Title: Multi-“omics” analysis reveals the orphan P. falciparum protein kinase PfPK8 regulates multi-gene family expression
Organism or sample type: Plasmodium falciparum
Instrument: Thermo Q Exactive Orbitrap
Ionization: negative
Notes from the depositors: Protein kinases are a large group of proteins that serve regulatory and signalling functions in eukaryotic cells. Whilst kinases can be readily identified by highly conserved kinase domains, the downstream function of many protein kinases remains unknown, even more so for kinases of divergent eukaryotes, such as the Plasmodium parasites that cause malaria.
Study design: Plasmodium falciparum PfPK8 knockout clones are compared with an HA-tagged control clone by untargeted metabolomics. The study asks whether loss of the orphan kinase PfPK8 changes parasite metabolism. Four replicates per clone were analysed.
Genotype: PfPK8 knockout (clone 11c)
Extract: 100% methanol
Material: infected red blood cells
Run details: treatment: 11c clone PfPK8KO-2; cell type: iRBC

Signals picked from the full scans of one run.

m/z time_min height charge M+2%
144.870 12.69 9.4e4 - -
698.080 12.69 8.5e4 - -
119.035 12.69 5.0e4 - -
417.162 12.69 4.8e4 - -
193.051 12.69 4.6e4 - -
201.088 12.71 3.3e5 - -
114.990 12.71 1.6e5 - -
207.979 12.71 1.4e5 - -
99.970 12.71 1.1e5 - -
357.026 12.71 6.8e4 - -
237.062 12.71 5.4e4 - -
368.077 12.71 5.1e4 - -
96.978 12.72 2.8e5 - -
374.132 12.72 1.5e5 - -
209.976 12.72 1.4e5 - -
168.836 12.72 8.0e4 - -
358.126 12.72 5.8e4 - -
98.974 12.74 2.5e5 - -
96.922 12.74 1.5e5 - -
150.887 12.74 1.3e5 - -
242.140 12.74 8.2e4 - -
100.971 12.74 6.9e4 - -
361.975 12.74 5.6e4 - -
87.009 12.74 5.0e4 - -
404.015 12.74 4.9e4 - -
89.024 12.75 3.9e5 - -
379.008 12.75 7.1e4 - -
262.141 12.75 6.5e4 - -
157.051 12.75 6.1e4 - -
298.070 12.75 5.6e4 - -
459.119 12.75 5.2e4 - -
257.151 12.77 3.5e5 1 -
650.140 12.77 1.6e5 1 51
473.200 12.77 6.1e4 - -
219.045 12.79 3.9e5 - -
134.895 12.79 2.6e5 - -
145.051 12.79 1.9e5 - -
383.074 12.79 1.7e5 - -
263.071 12.79 1.0e5 - -
377.114 12.79 7.6e4 - -
311.958 12.79 6.6e4 - -
505.298 12.79 4.9e4 - -
273.989 12.79 4.8e4 - -
940.646 12.79 4.5e4 1 -
261.138 12.81 4.2e5 - -
176.057 12.81 3.7e5 - -
170.833 12.81 1.4e5 - -
332.110 12.81 1.3e5 - -
422.215 12.81 1.0e5 - -
231.062 12.81 9.2e4 - -
158.046 12.81 7.9e4 - -
436.230 12.81 7.5e4 - -
218.067 12.81 7.3e4 - -
483.319 12.81 6.4e4 - -
297.981 12.81 6.1e4 - -
475.306 12.81 6.0e4 - -
257.078 12.81 5.1e4 - -
361.092 12.81 4.5e4 - -
216.043 12.82 4.3e5 - -
326.065 12.82 3.2e5 1 -
370.235 12.82 2.2e5 - -
263.135 12.82 1.8e5 - -
218.040 12.82 1.5e5 - -
503.301 12.82 1.0e5 - -
172.831 12.82 1.0e5 - -
202.083 12.82 9.5e4 - -
158.082 12.82 9.4e4 - -
347.103 12.82 8.8e4 - -
281.127 12.82 8.2e4 - -
295.984 12.82 7.6e4 - -
356.219 12.82 6.2e4 - -
313.955 12.82 5.1e4 - -
632.382 12.82 4.9e4 - -
224.056 12.82 4.7e4 - -
287.042 12.82 4.7e4 - -
720.061 12.82 4.7e4 - -
424.212 12.82 4.6e4 - -
162.839 12.84 2.9e5 - -
201.802 12.84 2.3e5 - -
372.223 12.84 2.3e5 - -
284.268 12.84 1.7e5 - -
159.066 12.84 1.4e5 - -
136.892 12.84 9.6e4 - -
507.082 12.84 9.0e4 - -
188.057 12.84 8.9e4 - -
169.834 12.84 8.4e4 - -
407.224 12.84 8.0e4 - -
164.837 12.84 6.9e4 - -
278.164 12.84 5.6e4 - -
262.076 12.84 5.0e4 - -
509.079 12.84 4.5e4 - -
167.837 12.86 5.1e4 - -
449.113 12.87 8.0e4 - -
408.203 12.87 7.2e4 - -
434.095 12.87 6.1e4 - -
254.000 12.89 1.3e5 - -
373.208 12.90 6.5e4 - -
255.997 12.90 5.4e4 - -
180.087 12.90 4.9e4 - -
441.082 12.92 5.8e4 - -
238.025 12.93 4.6e5 1 32
290.088 12.93 2.5e5 - -
260.007 12.93 7.8e4 - -
233.031 12.93 7.4e4 - -
399.096 12.95 9.0e4 1 -
383.123 12.97 2.3e5 1 -
391.155 12.97 1.8e5 1 -
193.072 12.97 7.3e4 - -
474.257 12.97 5.2e4 - -
220.047 12.97 5.1e4 - -
103.999 12.97 5.1e4 - -
218.023 12.98 1.4e5 - -
131.046 12.98 7.4e4 - -
405.105 12.98 6.6e4 - -
242.041 13.00 1.2e5 - -
191.067 13.00 1.2e5 - -
431.154 13.00 8.2e4 - -
193.123 13.00 5.1e4 - -
258.015 13.00 4.8e4 - -
112.977 13.02 3.8e5 - -
187.061 13.02 5.8e4 - -
318.077 13.08 3.4e5 1 4
197.808 13.08 1.7e5 - -
195.811 13.08 1.3e5 - -
228.123 13.08 9.3e4 - -
199.805 13.08 9.0e4 - -
103.015 13.08 7.0e4 - -
664.117 13.10 1.7e5 1 -
197.055 13.10 5.8e4 - -
229.156 13.10 4.9e4 - -
250.081 13.12 1.1e5 - -
211.002 13.13 8.7e4 - -
312.082 13.13 7.1e4 - -
268.105 13.15 1.9e5 - -
90.971 13.15 5.1e4 - -
487.255 13.16 1.4e5 - -
646.107 13.16 1.3e5 1 -
364.119 13.16 1.0e5 1 -
210.088 13.16 4.6e4 - -
100.986 13.18 2.7e5 - -
196.055 13.18 8.0e4 - -
511.112 13.20 2.2e5 1 -
143.083 13.20 1.5e5 - -
369.251 13.20 1.0e5 - -
112.997 13.21 2.2e5 - -
122.968 13.21 9.2e4 - -
112.972 13.21 7.0e4 - -
140.966 13.21 5.3e4 - -
184.968 13.21 4.6e4 - -
662.102 13.23 2.6e5 1 -
453.335 13.23 6.1e4 - -
524.058 13.23 5.3e4 - -
227.079 13.23 5.0e4 - -
251.065 13.23 4.9e4 - -
740.498 13.25 3.7e5 - -
516.231 13.25 1.5e5 1 -
632.173 13.25 8.8e4 - -
160.949 13.25 6.3e4 - -
257.612 13.25 4.6e4 - -
540.053 13.26 5.5e4 1 -
452.332 13.28 3.1e5 - -
678.500 13.28 2.7e5 - -
213.161 13.28 1.2e5 - -
116.929 13.28 7.5e4 - -
188.939 13.28 5.4e4 - -
127.897 13.28 5.2e4 - -
206.047 13.28 5.0e4 - -
345.141 13.28 4.7e4 - -
241.156 13.30 1.5e5 1 -
741.500 13.30 1.2e5 1 -
211.145 13.30 4.6e4 - -
242.188 13.31 8.3e4 - -
473.311 13.31 5.1e4 - -
515.329 13.33 1.8e5 - -
164.039 13.33 1.3e5 - -
399.250 13.33 1.2e5 - -
116.960 13.33 1.2e5 - -
144.976 13.33 9.9e4 - -
112.978 13.35 3.0e5 - -
125.900 13.35 2.1e5 - -
329.062 13.35 6.7e4 - -
344.033 13.36 1.1e5 - -
214.145 13.36 5.7e4 - -
444.247 13.38 1.2e5 1 -
350.042 13.38 1.2e5 - -
112.999 13.38 9.2e4 - -
253.081 13.38 9.2e4 - -
635.142 13.38 7.3e4 - -
309.110 13.38 6.5e4 - -
630.274 13.40 3.5e5 1 6
471.105 13.40 3.1e5 - -
147.030 13.40 1.3e5 - -
766.108 13.40 8.0e4 1 -
314.634 13.40 7.6e4 - -
679.503 13.40 7.2e4 - -
683.436 13.40 5.2e4 1 -
215.033 13.40 4.8e4 - -
909.603 13.40 4.5e4 1 -
360.153 13.41 9.2e4 - -
218.078 13.43 1.1e5 - -
